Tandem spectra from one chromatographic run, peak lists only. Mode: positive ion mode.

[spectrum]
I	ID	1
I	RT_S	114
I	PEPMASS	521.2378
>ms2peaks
70.0639;5%,
136.0759;14%,
261.1243;100%,
262.1277;14%

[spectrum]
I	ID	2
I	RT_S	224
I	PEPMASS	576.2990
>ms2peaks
70.0641;17%,
101.0700;6%,
110.0714;18%,
155.0936;7%,
183.1495;9%,
211.1443;6%,
217.1188;47%,
235.1197;16%,
249.0969;5%,
259.1357;6%,
266.1255;18%,
314.1712;38%,
363.1787;14%,
576.2991;100%

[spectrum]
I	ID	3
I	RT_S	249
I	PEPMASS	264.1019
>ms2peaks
70.0639;10%,
91.0529;15%,
169.0560;11%,
199.0631;15%,
264.1028;100%

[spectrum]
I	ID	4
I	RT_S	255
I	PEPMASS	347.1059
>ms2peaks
139.0842;10%,
196.0967;4%,
347.1082;100%

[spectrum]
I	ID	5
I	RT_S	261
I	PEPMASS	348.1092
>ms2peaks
122.0577;8%,
139.0846;62%,
196.0953;16%,
217.0453;7%,
329.0938;11%,
348.1108;100%

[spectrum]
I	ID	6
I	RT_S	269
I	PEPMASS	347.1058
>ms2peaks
96.0534;2%,
139.0847;13%,
196.0956;4%,
347.1075;100%

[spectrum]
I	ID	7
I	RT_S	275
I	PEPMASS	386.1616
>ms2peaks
70.0636;5%,
120.0810;14%,
160.0515;5%,
217.1339;5%,
245.1299;9%,
264.1028;100%,
265.1065;10%,
283.0762;22%,
301.0873;13%,
319.0966;8%

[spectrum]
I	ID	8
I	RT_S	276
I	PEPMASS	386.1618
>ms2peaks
70.0637;7%,
120.0806;8%,
160.0523;5%,
228.0818;4%,
245.1297;9%,
264.1027;100%,
265.1049;10%,
283.0767;23%,
284.0780;4%,
301.0845;15%,
319.0976;6%

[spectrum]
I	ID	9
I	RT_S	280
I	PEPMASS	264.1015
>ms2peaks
70.0638;5%,
91.0531;7%,
120.0462;4%,
120.0798;6%,
134.0460;27%,
151.0473;7%,
154.0744;4%,
160.0535;9%,
165.0242;12%,
169.0571;6%,
182.0499;100%,
183.0499;4%,
194.0488;4%,
199.0649;4%,
245.1296;4%,
248.0976;12%,
264.1031;55%

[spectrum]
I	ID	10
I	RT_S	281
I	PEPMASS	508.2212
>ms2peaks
264.1024;32%,
267.1110;100%

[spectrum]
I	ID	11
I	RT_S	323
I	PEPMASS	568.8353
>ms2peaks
70.0639;18%,
86.0954;5%,
129.1017;7%,
213.0886;12%,
226.1184;19%,
228.1712;4%,
230.1140;100%,
231.1163;12%,
339.2045;9%,
468.2435;11%,
568.8370;33%

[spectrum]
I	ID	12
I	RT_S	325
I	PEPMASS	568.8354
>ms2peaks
70.0639;22%,
86.0958;5%,
129.1023;7%,
133.0606;6%,
213.0872;10%,
226.1194;20%,
230.1140;100%,
231.1169;9%,
339.2037;9%,
468.2455;10%,
568.8357;26%

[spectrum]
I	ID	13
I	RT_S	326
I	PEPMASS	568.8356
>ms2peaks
70.0638;19%,
86.0957;5%,
129.1022;8%,
133.0605;5%,
213.0878;10%,
226.1190;18%,
230.1138;100%,
231.1167;10%,
339.2034;9%,
468.2454;11%,
568.8360;27%

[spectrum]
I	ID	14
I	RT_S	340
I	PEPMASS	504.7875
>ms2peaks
70.0639;30%,
72.0801;5%,
213.0871;14%,
226.1199;18%,
230.1138;100%,
243.1353;7%

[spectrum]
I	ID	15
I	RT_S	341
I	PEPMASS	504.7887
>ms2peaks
70.0637;21%,
72.0799;4%,
86.0956;4%,
133.0604;4%,
198.1238;4%,
213.0872;10%,
226.1185;18%,
230.1138;100%,
231.1167;10%,
339.2025;8%,
468.2439;5%,
504.7884;6%

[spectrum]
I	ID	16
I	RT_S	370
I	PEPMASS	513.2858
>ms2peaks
70.0638;28%,
72.0796;14%,
84.0435;7%,
101.0704;4%,
120.0804;16%,
126.0554;5%,
171.1495;23%,
195.1134;8%,
199.1453;20%,
217.1336;13%,
245.1140;100%,
246.1181;10%,
342.1822;14%,
358.2141;4%,
414.2182;19%,
414.7188;9%,
427.2723;4%,
455.2635;8%

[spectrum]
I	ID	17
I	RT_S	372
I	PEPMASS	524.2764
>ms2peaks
70.0638;23%,
72.0794;16%,
171.1498;31%,
199.1451;29%,
245.1226;5%,
425.2105;100%,
425.7121;43%,
426.2137;14%,
524.2781;19%

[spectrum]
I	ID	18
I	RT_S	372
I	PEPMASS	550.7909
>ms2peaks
70.0643;28%,
136.0757;16%,
155.0820;14%,
183.1494;16%,
211.1447;11%,
213.0887;8%,
217.1336;8%,
229.1560;17%,
230.1147;100%,
231.1179;11%,
235.1445;13%,
245.1300;10%,
252.1344;12%,
263.1412;11%,
337.2248;13%,
365.2203;9%,
419.7269;7%,
550.7930;12%

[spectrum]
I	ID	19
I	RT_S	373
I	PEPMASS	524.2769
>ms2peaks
70.0637;29%,
72.0798;19%,
171.1494;33%,
199.1445;27%,
245.1135;5%,
425.2096;100%,
425.7112;46%,
426.2136;13%,
508.2420;5%,
524.2769;19%

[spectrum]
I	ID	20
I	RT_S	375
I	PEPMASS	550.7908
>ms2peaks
70.0638;32%,
136.0758;20%,
155.0819;14%,
183.1490;17%,
211.1445;7%,
213.0875;9%,
217.1329;10%,
229.1549;10%,
230.1140;100%,
231.1169;12%,
235.1442;13%,
245.1280;9%,
252.1346;8%,
263.1396;12%,
337.2242;16%,
365.2194;5%,
419.7261;7%,
550.7915;7%

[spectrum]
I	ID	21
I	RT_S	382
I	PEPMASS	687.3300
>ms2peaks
70.0642;26%,
167.0821;7%,
189.0869;4%,
212.1031;16%,
217.0834;25%,
229.1551;100%,
230.1588;13%,
288.1208;10%,
309.1449;5%,
440.2497;25%,
441.2569;5%,
534.2184;6%,
619.2703;6%,
678.8191;5%,
687.3313;64%

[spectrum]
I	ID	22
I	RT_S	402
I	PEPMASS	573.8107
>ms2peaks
70.0638;56%,
72.0798;23%,
171.1495;46%,
172.1528;5%,
199.1444;32%,
200.1473;4%,
217.1340;9%,
245.1304;4%,
426.2173;8%,
474.7437;100%,
475.2451;59%,
475.7468;18%,
573.8112;73%

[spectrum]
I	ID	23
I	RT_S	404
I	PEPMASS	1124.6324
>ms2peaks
70.0636;2%,
199.1458;3%,
342.1819;6%,
344.1820;6%,
454.2312;3%,
455.2657;6%,
472.2385;3%,
583.3260;16%,
584.3310;4%,
653.4058;2%,
781.4598;10%,
782.4643;4%,
926.4976;29%,
927.4990;13%,
928.5035;4%,
1124.6343;100%

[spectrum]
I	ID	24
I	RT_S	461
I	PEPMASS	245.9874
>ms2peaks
100.0752;5%,
120.0812;15%,
154.0735;8%,
166.9867;9%,
167.9933;8%,
180.1752;5%,
194.9823;22%,
195.9893;63%,
196.9931;12%,
197.9862;11%,
208.1698;10%,
213.9453;17%,
226.1811;34%,
227.1840;8%,
228.9703;29%,
230.9644;8%,
243.9925;100%,
245.9885;24%

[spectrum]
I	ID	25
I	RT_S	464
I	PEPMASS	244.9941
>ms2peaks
120.0809;8%,
166.9867;12%,
167.9936;8%,
181.9735;4%,
194.9814;22%,
195.9893;100%,
196.9933;15%,
197.9846;9%,
213.9458;6%,
226.1810;6%,
228.9694;31%,
229.9712;5%,
230.9667;4%,
244.9962;14%

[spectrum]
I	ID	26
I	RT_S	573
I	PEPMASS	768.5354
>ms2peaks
376.2599;46%,
377.2635;11%,
393.2863;17%,
394.2877;5%,
398.2413;100%

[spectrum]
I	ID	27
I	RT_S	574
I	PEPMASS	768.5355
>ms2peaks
376.2598;44%,
377.2626;11%,
393.2858;17%,
394.2888;5%,
395.2341;5%,
398.2415;100%

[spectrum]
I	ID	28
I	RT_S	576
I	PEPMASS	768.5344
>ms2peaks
376.2602;44%,
377.2632;12%,
393.2863;16%,
394.2874;5%,
398.2418;100%

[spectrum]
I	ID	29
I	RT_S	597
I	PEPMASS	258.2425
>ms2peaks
83.0852;5%,
212.2381;100%,
213.2414;15%,
258.2445;26%

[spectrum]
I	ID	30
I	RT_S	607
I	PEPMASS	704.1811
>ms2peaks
119.0857;5%,
289.9800;100%,
290.9827;14%,
291.9761;13%

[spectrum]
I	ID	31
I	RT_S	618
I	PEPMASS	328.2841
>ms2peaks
74.0586;4%,
81.0688;7%,
95.0852;6%,
100.0742;6%,
109.1004;5%,
268.2645;61%,
269.2667;11%,
328.2843;100%

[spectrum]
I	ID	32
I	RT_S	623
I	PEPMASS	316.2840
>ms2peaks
238.2538;5%,
256.2645;100%,
257.2681;18%,
316.2852;88%

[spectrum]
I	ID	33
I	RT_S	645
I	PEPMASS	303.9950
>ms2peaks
194.0077;5%,
220.9960;6%,
222.0049;20%,
224.0197;11%,
239.9603;6%,
241.9743;8%,
253.9763;8%,
254.9850;20%,
255.9924;28%,
273.9490;17%,
288.9713;6%,
303.9956;100%

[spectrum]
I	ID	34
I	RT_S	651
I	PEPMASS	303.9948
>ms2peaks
179.9944;5%,
207.9894;9%,
208.9980;7%,
210.0045;9%,
211.0126;15%,
223.0131;31%,
224.0179;6%,
240.9695;9%,
241.9772;46%,
242.9795;6%,
243.9735;4%,
255.9931;11%,
257.0006;56%,
258.0034;7%,
258.9977;5%,
273.9507;4%,
288.9730;6%,
303.9965;100%

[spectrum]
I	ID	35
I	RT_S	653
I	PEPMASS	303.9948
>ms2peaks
179.9941;6%,
207.9890;8%,
208.9962;8%,
210.0049;10%,
211.0123;16%,
213.9816;4%,
223.0128;32%,
224.0192;8%,
240.9692;10%,
241.9769;49%,
242.9798;5%,
243.9737;5%,
255.9925;11%,
257.0004;58%,
258.0022;6%,
258.9976;6%,
288.9731;5%,
303.9958;100%

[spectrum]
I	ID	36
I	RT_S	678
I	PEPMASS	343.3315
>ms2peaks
70.0638;37%,
85.1002;5%,
88.0749;31%,
95.0856;5%,
296.2961;70%,
297.3006;12%,
325.3224;100%,
326.3244;20%,
343.3327;67%

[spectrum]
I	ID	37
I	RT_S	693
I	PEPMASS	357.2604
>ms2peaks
74.0585;2%,
296.2950;43%,
297.2978;10%,
357.2616;100%

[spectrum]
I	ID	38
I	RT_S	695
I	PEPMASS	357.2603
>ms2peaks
81.0699;4%,
95.0860;4%,
296.2955;83%,
297.2990;20%,
357.2623;100%

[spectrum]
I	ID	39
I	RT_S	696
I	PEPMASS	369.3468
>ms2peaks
70.0638;28%,
83.0855;5%,
84.0433;5%,
88.0748;27%,
95.0850;4%,
97.1007;4%,
322.3116;37%,
323.3145;9%,
351.3377;93%,
352.3409;29%,
369.3482;100%

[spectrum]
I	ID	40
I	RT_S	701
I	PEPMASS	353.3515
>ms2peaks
86.0958;63%,
87.0983;4%,
103.1230;5%,
351.3365;5%,
353.3521;100%

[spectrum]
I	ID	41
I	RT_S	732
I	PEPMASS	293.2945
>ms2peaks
123.0922;5%,
293.2963;100%

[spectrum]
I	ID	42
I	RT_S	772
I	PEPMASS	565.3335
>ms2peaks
507.3318;11%,
565.3356;100%

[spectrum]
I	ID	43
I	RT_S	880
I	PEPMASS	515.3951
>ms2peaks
85.1003;8%,
95.0854;5%,
112.0280;31%,
121.0339;4%,
131.0017;15%,
223.0499;26%,
231.1441;43%,
240.1483;6%,
295.1956;20%,
313.2063;15%,
313.2756;5%,
331.2165;8%,
350.2591;100%,
350.7608;36%,
351.2614;12%,
387.2422;19%,
388.2455;5%,
515.3962;39%

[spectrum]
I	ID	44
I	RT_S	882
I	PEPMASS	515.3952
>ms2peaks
85.0997;4%,
95.0850;6%,
112.0282;35%,
131.0018;18%,
223.0498;25%,
231.1441;43%,
240.1478;7%,
295.1949;20%,
296.1987;4%,
313.2049;13%,
313.2751;4%,
314.2096;4%,
331.2176;8%,
350.2582;100%,
350.7609;38%,
351.2611;9%,
387.2430;21%,
515.3957;34%

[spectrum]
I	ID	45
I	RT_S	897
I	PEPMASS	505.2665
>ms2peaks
123.1166;7%,
124.1125;26%,
136.0524;100%,
137.0572;6%,
138.0500;14%,
162.0692;4%,
505.2679;31%

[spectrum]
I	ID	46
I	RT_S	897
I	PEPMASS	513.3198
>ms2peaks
81.0690;13%,
107.0846;5%,
109.1012;7%,
121.1005;5%,
197.0817;100%,
198.0842;11%,
235.0995;8%,
237.1138;10%,
263.1284;11%,
513.3198;15%

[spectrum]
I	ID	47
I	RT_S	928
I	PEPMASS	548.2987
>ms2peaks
119.0856;100%,
120.0891;11%,
133.0652;12%,
135.0813;5%,
263.1289;10%,
531.2760;17%,
532.2753;5%

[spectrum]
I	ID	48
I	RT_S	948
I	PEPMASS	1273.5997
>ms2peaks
581.2435;15%,
582.2470;4%,
637.3057;100%,
638.3092;33%,
639.3130;6%,
1273.6053;42%

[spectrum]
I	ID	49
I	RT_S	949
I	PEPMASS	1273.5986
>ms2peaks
581.2436;16%,
582.2473;4%,
637.3055;100%,
638.3091;34%,
639.3129;7%,
1273.6025;49%

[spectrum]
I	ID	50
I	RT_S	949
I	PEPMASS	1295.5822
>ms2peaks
637.3061;10%,
638.3103;4%,
659.2876;100%,
660.2917;35%,
661.2938;8%,
977.4378;15%,
977.9393;17%,
978.4406;10%,
978.9419;4%,
1293.0930;6%,
1293.5956;7%,
1295.5874;41%

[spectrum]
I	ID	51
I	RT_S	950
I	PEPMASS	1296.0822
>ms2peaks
637.3040;4%,
659.2869;100%,
660.2902;35%,
661.2933;7%,
977.4338;13%,
977.9357;15%,
978.4383;9%,
1296.0854;27%

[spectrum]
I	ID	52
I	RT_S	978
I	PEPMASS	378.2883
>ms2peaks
71.0845;7%,
85.1004;8%,
95.0851;13%,
112.0282;35%,
112.9916;8%,
131.0017;66%,
149.0128;15%,
223.0499;18%,
245.1589;9%,
267.2704;10%,
323.2282;43%,
324.2322;11%,
341.2372;37%,
341.3062;18%,
359.2501;18%,
378.2898;100%

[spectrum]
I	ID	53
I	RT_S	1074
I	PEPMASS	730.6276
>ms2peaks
95.0848;7%,
393.2973;100%,
394.2994;22%,
591.5309;16%

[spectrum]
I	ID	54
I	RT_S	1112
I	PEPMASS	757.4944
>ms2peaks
95.0857;9%,
109.1016;5%,
195.0037;100%,
603.5366;8%,
757.4986;52%

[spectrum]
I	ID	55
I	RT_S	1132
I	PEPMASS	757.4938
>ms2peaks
176.9925;5%,
195.0038;100%,
757.4991;43%

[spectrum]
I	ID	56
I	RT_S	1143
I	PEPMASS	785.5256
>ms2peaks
176.9927;6%,
195.0032;100%,
219.1733;18%,
220.1768;4%,
785.5285;38%

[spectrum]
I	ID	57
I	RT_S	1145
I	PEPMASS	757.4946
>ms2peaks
95.0858;5%,
195.0038;100%,
757.4982;47%

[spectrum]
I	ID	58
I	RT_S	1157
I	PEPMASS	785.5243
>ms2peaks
195.0032;100%,
785.5273;30%

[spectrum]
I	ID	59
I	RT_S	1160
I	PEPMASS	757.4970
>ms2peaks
195.0038;100%,
757.4980;45%

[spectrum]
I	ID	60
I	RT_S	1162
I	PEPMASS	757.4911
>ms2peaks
95.0847;11%,
176.9920;6%,
195.0035;100%,
757.4995;50%

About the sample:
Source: Burkholderia
Instrument: impact
Strain: Burkholderia cenocepacia J2315
Time: 48 h
Extract: ethyl acetate
Medium: LB
Title: Burkholderia trimethoprim LB
